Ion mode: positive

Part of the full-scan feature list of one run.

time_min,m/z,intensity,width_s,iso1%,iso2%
0.40,192.159,9.0e3,2,-,-
0.40,186.110,6.6e3,2,-,-
0.40,136.059,5.8e3,2,-,-
0.40,223.962,5.6e3,4,-,-
0.40,207.986,5.0e3,7,-,-
0.40,182.056,4.5e3,2,-,-
0.40,234.905,4.4e3,4,-,-
0.40,405.213,3.7e3,3,-,-
0.40,172.132,2.9e3,2,-,-
0.41,193.929,9.3e3,6,-,-
0.41,131.928,7.1e3,6,-,-
0.41,192.031,6.3e3,2,-,-
0.41,179.990,5.1e3,7,-,-
0.41,166.085,2.6e3,3,-,-
0.41,161.978,8.8e3,6,15,-
0.41,172.956,7.6e3,4,-,-
0.42,115.956,4.3e3,3,-,-
0.42,270.952,3.8e3,6,-,-
0.42,174.953,3.7e3,5,-,-
0.42,202.041,3.3e3,3,-,-
0.42,218.983,1.2e4,3,-,-
0.42,233.915,3.7e3,8,-,-
0.42,163.969,3.2e3,5,-,-
0.42,249.046,2.7e3,1,-,-
0.43,156.040,8.5e3,8,-,-
0.43,130.524,5.0e3,7,-,-
0.43,229.149,3.5e3,3,-,-
0.43,261.908,3.2e3,4,-,-
0.43,139.531,4.0e3,8,-,-
0.45,185.115,4.3e3,4,-,-
0.45,266.888,3.8e3,3,-,-
0.46,112.977,4.3e3,7,-,-
0.47,218.980,1.1e4,4,-,-
0.47,172.975,5.2e3,3,-,-
0.47,176.553,3.2e3,5,-,-
0.47,302.933,2.6e3,4,-,-
0.47,232.010,3.6e3,3,-,-
0.49,165.045,4.7e3,8,-,-
0.49,236.995,4.1e3,2,-,-
0.49,279.917,2.9e3,2,-,-
0.49,151.034,4.6e3,9,-,-
0.50,187.055,3.9e3,5,-,-
0.50,144.998,2.9e3,3,-,-
0.50,229.142,2.6e3,2,-,-
0.51,159.969,9.6e3,6,-,-
0.51,123.039,6.8e3,7,-,-
0.51,232.927,3.5e3,7,-,-
0.52,146.027,8.5e3,3,-,-
0.52,192.033,6.6e3,2,-,-
0.52,290.945,3.3e3,5,-,-
0.52,307.908,3.3e3,4,-,-
0.52,146.976,2.8e3,3,-,-
0.52,273.956,1.7e4,2,-,-
0.52,198.938,1.6e4,1,-,-
0.52,77.037,1.5e4,2,-,-
0.52,88.020,1.4e4,1,-,-
0.52,197.173,1.1e4,74,-,-
0.52,280.096,1.0e4,2,-,-
0.52,101.949,6.2e3,3,-,-
0.52,185.023,5.0e3,15,-,-
0.52,275.987,3.2e3,2,-,-
0.53,160.133,1.5e4,2,8,-
0.53,182.985,4.8e3,8,-,-
0.53,126.990,3.6e3,12,-,-
0.53,167.548,2.9e3,8,-,-
0.53,145.002,2.7e3,4,-,-
0.53,202.039,4.9e3,2,-,-
0.53,136.061,3.4e3,2,-,-
0.54,327.058,3.6e3,2,-,-
0.54,113.034,1.8e4,1,-,-
0.54,112.051,1.3e4,2,-,-
0.54,259.134,1.3e4,2,-,-
0.54,186.112,9.6e3,1,-,-
0.54,517.257,4.1e3,2,-,-
0.54,484.113,3.5e3,2,-,-
0.54,515.147,3.3e3,1,37,-
0.55,192.159,5.3e3,2,-,-
0.55,368.989,3.2e3,1,-,-
0.55,265.023,1.5e4,4,-,-
0.55,203.048,1.2e4,6,-,-
0.55,119.019,1.0e4,2,-,-
0.55,234.028,8.5e3,3,-,-
0.55,247.057,8.1e3,2,-,-
0.55,173.011,6.9e3,2,-,-
0.55,206.034,6.8e3,2,-,-
0.55,316.989,6.3e3,1,-,-
0.55,279.092,6.1e3,3,-,-
0.55,365.007,5.3e3,2,-,-
0.55,180.543,5.2e3,3,-,-
0.55,260.043,4.9e3,2,-,-
0.55,339.009,4.8e3,2,34,-
0.55,353.015,4.6e3,2,-,-
0.55,146.997,4.5e3,2,-,-
0.55,320.977,4.4e3,3,-,-
0.55,354.935,4.0e3,2,-,-
0.55,178.985,3.7e3,3,-,-
0.55,249.046,3.7e3,3,-,-
0.55,203.521,3.4e3,2,-,-
0.55,466.941,3.3e3,2,-,-
0.55,172.044,3.2e3,2,-,-
0.55,388.070,2.9e3,2,-,-
0.56,261.057,1.6e4,4,-,-
0.56,136.024,1.5e4,2,-,-
0.56,309.050,1.2e4,2,-,-
0.56,241.000,1.2e4,2,-,-
0.56,158.504,9.7e3,3,-,-
0.56,167.510,8.5e3,3,-,-
0.56,154.990,8.3e3,143,-,-
0.56,191.981,7.8e3,3,-,-
0.56,297.013,7.6e3,2,-,-
0.56,220.020,7.4e3,2,-,-
0.56,139.018,7.4e3,8,-,-
0.56,154.035,7.0e3,3,-,-
0.56,174.003,6.6e3,2,-,-
0.56,377.023,4.8e3,2,31,31
0.56,244.968,4.7e3,3,-,-
0.56,211.037,4.6e3,3,-,-
0.56,267.979,4.3e3,3,-,-
0.56,395.032,3.4e3,2,-,-
0.56,315.025,3.4e3,1,-,-
0.56,94.516,3.2e3,3,-,-
0.56,149.500,3.1e3,2,-,-
0.56,216.086,3.0e3,3,-,-
0.56,414.979,2.9e3,2,-,-
0.56,245.978,2.8e3,2,-,-
0.56,424.997,2.7e3,2,-,-
0.56,237.992,1.2e4,2,-,-
0.56,145.048,4.6e3,2,-,-
0.56,459.011,4.2e3,2,-,-
0.56,482.920,3.4e3,3,-,-
0.56,85.510,2.7e3,3,-,-
0.57,302.970,1.2e4,3,-,-
0.57,362.008,4.4e3,4,-,-
0.57,134.117,1.3e4,3,-,-
0.57,96.043,3.0e3,3,-,-
0.59,258.943,7.8e3,4,-,-
0.59,96.961,3.4e3,322,-,-
0.60,193.003,1.3e4,5,-,-
0.60,236.970,5.3e3,2,-,-
0.60,205.021,1.3e4,3,-,-
0.60,295.064,8.8e3,3,-,-
0.60,117.519,7.9e3,3,-,-
0.60,374.024,6.7e3,2,-,-
0.60,108.514,5.8e3,3,-,-
0.60,357.035,5.4e3,2,-,-
0.60,239.009,5.1e3,4,-,-
0.60,120.019,4.0e3,3,-,-
0.60,87.999,3.6e3,2,-,-
0.60,311.032,3.1e3,2,-,-
0.60,408.999,3.0e3,2,23,-
0.60,350.958,3.0e3,3,-,-
0.60,248.146,2.7e3,3,-,-
0.61,139.987,5.3e3,109,-,-
0.61,239.006,5.0e3,3,-,-
0.61,126.524,2.6e3,3,-,-
0.63,279.096,5.7e3,2,-,-
0.64,255.945,6.1e3,4,-,-
0.64,229.152,5.5e3,3,-,-
0.64,185.559,2.6e3,16,-,-
0.64,146.976,2.7e3,3,-,-
0.65,279.910,2.7e3,5,-,-
0.65,357.074,2.6e3,3,-,-
0.65,241.979,3.1e3,4,-,-
0.66,357.079,2.7e3,7,-,-
0.67,282.119,7.0e3,4,15,-
0.67,150.077,2.8e3,3,-,-
0.67,405.208,3.1e3,4,19,-
0.68,320.946,2.6e3,4,-,-
0.68,112.978,4.8e3,13,-,-
0.68,167.997,3.7e3,3,-,-
0.68,223.032,3.5e3,5,-,-
0.68,202.517,2.6e3,3,-,-
0.69,130.050,1.5e4,3,-,-
0.69,158.154,5.1e3,4,-,-
0.69,273.038,4.8e3,4,-,-
0.69,255.006,4.6e3,8,-,-
0.69,227.035,3.9e3,3,-,-
0.69,229.976,3.0e3,3,-,-
0.70,236.992,1.3e4,3,-,-
0.70,136.061,6.7e3,5,-,-
0.70,250.093,3.0e3,5,-,-
0.70,84.044,2.8e3,3,-,-
0.70,248.149,1.2e4,8,-,-
0.70,147.035,2.9e3,2,-,-
0.72,126.993,3.8e3,10,-,-
0.73,216.086,3.1e3,7,-,-
0.74,239.966,3.5e3,11,-,-
0.74,185.114,4.7e3,2,-,-
0.74,129.978,3.8e3,3,-,-
0.74,255.010,3.4e3,2,-,-
0.75,165.047,6.2e3,12,-,-
0.75,257.979,5.3e3,2,-,-
0.75,272.933,3.9e3,5,-,-
0.76,232.927,5.5e3,12,-,-
0.76,261.898,3.1e3,8,-,-
0.76,357.074,3.1e3,4,-,-
0.76,220.026,4.6e3,3,-,-
0.76,176.558,3.9e3,3,-,-
0.77,203.034,7.5e3,12,-,-
0.77,255.942,7.1e3,6,-,-
